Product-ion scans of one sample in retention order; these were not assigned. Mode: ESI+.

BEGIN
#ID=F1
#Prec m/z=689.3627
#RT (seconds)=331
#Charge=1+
         m/z    Intensity
      89.059            3
     176.106           42
     177.112            4
     206.117            5
     234.111            5
     393.205            2
     601.344           45
     602.349            7
     689.361          100
END

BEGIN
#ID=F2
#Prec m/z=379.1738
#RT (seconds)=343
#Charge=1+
         m/z    Intensity
     114.091           13
     199.112            5
     203.106            5
     217.120            5
     229.161            7
     231.100            5
     241.120            7
     245.115            7
     255.099            7
     255.137            7
     259.095            6
     259.132           10
     269.116            8
     273.108            8
     273.148            8
     283.130            8
     287.126           10
     287.161            7
     301.107            7
     301.142           17
     305.139            7
     315.124            6
     315.158           11
     319.118            8
     319.154           12
     329.137            9
     333.132            5
     333.168           13
     335.147            6
     343.153            8
     347.114           12
     347.150            9
     361.126            8
     361.163           17
     361.241            6
     379.170          100
END

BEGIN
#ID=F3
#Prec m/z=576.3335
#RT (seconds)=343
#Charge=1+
         m/z    Intensity
     166.122           12
     217.104            1
     247.950            1
     261.131            1
     305.157            1
     358.112            1
     448.228            1
     494.915            1
     502.105            1
     576.332          100
END

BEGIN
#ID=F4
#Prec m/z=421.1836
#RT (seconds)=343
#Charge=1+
         m/z    Intensity
     151.075            4
     159.116            4
     255.101            4
     255.137            3
     257.116            4
     269.116            5
     269.152            4
     273.111            4
     283.132            4
     287.126            3
     297.147            5
     301.106            4
     301.141            4
     311.127            5
     315.121            4
     315.155            5
     325.142            6
     329.138            8
     333.132            3
     343.115            4
     343.153            9
     345.131            3
     347.152            5
     357.172            5
     361.124            7
     361.164            7
     371.149            5
     375.143            4
     375.182            4
     377.155            7
     385.165            4
     389.119            6
     389.160            9
     403.135            4
     403.176           10
     421.187          100
END

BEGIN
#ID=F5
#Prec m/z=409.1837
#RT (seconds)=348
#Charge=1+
         m/z    Intensity
     215.105            7
     217.121            6
     229.122           10
     243.100            8
     243.137            8
     245.115            7
     257.115            8
     259.131            6
     261.109            7
     267.176            8
     271.094           10
     271.132           10
     275.124            6
     285.146            9
     289.104            9
     299.126            9
     303.126            9
     303.153            9
     313.140           12
     317.100            9
     317.137            9
     331.114            9
     331.151           14
     335.148            7
     345.168            9
     349.123           10
     349.169            9
     359.145           11
     363.141            6
     365.152            8
     373.162            6
     377.113            9
     377.159           11
     391.128           12
     391.172           11
     409.188          100
END

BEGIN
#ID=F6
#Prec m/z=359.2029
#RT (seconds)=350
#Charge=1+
         m/z    Intensity
     229.181            1
     256.205            1
     359.201          100
END

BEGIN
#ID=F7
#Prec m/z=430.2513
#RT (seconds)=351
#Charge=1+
         m/z    Intensity
     252.158            1
     290.131            1
     392.278            5
     393.281            3
     394.283            1
     430.251          100
END

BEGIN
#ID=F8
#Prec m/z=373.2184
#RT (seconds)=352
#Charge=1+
         m/z    Intensity
     153.146            1
     224.199            1
     225.203            2
     341.249            1
     355.269            1
     373.218          100
END

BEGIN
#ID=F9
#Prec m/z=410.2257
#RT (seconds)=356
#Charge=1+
         m/z    Intensity
     129.027            1
     154.085            1
     164.106            1
     236.164            1
     310.173            1
     372.252            1
     410.226          100
END

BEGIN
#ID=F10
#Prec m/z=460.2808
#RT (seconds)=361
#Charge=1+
         m/z    Intensity
     406.290          100
     424.303           71
END

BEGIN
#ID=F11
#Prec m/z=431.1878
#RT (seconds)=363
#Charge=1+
         m/z    Intensity
     271.113           40
     339.156           41
     371.147           51
     373.218           73
     387.176           42
     413.150           59
     413.213          100
END

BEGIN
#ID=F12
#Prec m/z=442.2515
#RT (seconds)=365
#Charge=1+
         m/z    Intensity
     155.106            6
     409.232           25
     410.226          100
     411.229           18
END

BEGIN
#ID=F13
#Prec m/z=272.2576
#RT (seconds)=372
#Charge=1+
         m/z    Intensity
     115.075           12
     272.257          100
END

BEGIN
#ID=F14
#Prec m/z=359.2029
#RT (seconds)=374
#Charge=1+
         m/z    Intensity
     203.088            1
     359.202          100
END

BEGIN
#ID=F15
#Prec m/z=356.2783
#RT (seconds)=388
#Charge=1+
         m/z    Intensity
      58.065           61
     123.116          100
     140.143           88
END

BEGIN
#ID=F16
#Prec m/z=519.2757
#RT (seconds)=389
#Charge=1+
         m/z    Intensity
      86.096            1
     110.095            1
     163.110            1
     177.089            1
     191.105            1
     243.136            1
     321.145            1
     363.158            1
     475.189            1
     487.148            1
     487.197            1
     501.203            1
     502.306            1
     519.275          100
END

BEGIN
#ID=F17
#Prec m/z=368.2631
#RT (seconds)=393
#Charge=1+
         m/z    Intensity
      67.021           28
      68.052           31
      77.947           27
      85.044           32
     101.995           46
     195.998           32
     197.154           29
     208.838           33
     228.993           31
     262.107           55
     262.311           27
     262.940           32
     281.253           36
     281.881           45
     285.049           30
     294.130          100
     308.147           57
     336.141           68
     338.385           37
END

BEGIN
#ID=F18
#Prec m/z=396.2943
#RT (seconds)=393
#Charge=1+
         m/z    Intensity
      52.034           26
      74.072           29
      80.097           27
     111.934           26
     117.054           30
     157.121           34
     169.121           60
     172.049           28
     187.110           32
     198.006           28
     201.111          100
     231.158           29
     286.785           27
     319.210           85
     319.895           33
     330.780           35
     356.755           27
END

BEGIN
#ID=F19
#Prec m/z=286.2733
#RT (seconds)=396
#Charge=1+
         m/z    Intensity
     286.068            4
     286.272           29
     286.308          100
END

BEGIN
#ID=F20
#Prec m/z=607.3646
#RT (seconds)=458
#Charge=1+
         m/z    Intensity
      50.063           46
      50.993           57
      95.085           57
     101.877           57
     123.980           52
     124.139           58
     124.959           53
     147.079           63
     174.898           54
     254.788           52
     260.126           53
     296.050           53
     309.345           59
     318.939           52
     513.846           57
     589.255          100
END

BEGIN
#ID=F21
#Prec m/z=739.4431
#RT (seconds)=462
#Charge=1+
         m/z    Intensity
     739.441          100
END

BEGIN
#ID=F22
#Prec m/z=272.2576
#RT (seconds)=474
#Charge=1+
         m/z    Intensity
     104.070            5
     272.257          100
END

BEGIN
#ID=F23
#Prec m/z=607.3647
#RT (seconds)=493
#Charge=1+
         m/z    Intensity
      56.061            1
      63.885            1
      65.020            1
      66.072            1
      70.954            1
      89.059            2
      95.085            1
     107.003            1
     107.085            1
     120.080            1
     121.064            1
     133.085            1
     133.100            1
     135.899            1
     163.111            1
     184.072            1
     193.048            1
     197.232            1
     257.297            1
     257.946            1
     446.320            1
     464.333            1
     482.340            1
     607.364          100
END

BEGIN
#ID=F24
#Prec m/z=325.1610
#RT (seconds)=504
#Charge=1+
         m/z    Intensity
     183.062            1
     325.161          100
END

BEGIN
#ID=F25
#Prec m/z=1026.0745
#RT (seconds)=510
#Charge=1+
         m/z    Intensity
     184.072            4
     190.106            5
     360.197            5
     374.215            5
     404.226            6
     440.260            5
     482.272            5
     536.320           10
     606.359          100
     608.375           44
     642.335            7
     734.268            8
END

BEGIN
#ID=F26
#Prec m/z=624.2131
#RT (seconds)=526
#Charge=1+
         m/z    Intensity
      57.983            5
      86.064            5
      88.935            5
      90.935            5
      98.015            4
     103.095            4
     104.106           55
     109.065            5
     121.038            4
     155.010            9
     184.072          100
     197.099            5
     203.035            8
     236.149           17
     245.226            5
     263.236           14
     295.825            6
     337.271           40
     348.774            6
     355.284            9
     407.264            5
     496.361           39
END

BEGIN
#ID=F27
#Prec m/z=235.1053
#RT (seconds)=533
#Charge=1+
         m/z    Intensity
     111.053           18
     151.038           47
     235.105          100
END

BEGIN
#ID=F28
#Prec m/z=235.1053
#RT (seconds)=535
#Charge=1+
         m/z    Intensity
     111.053           16
     151.038           45
     235.105          100
END

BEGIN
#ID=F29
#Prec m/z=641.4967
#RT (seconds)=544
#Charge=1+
         m/z    Intensity
     135.081            5
     165.090            6
     184.072          100
     185.076           22
     205.122            4
END

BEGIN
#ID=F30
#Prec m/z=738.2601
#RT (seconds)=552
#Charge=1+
         m/z    Intensity
     132.101            7
     400.231            6
     440.261            5
     480.293            5
     574.370          100
     575.373           35
     576.384           36
     577.389           12
END

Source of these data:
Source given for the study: environmental samples
Instrument: LTQ Orbitrap Elite
Sample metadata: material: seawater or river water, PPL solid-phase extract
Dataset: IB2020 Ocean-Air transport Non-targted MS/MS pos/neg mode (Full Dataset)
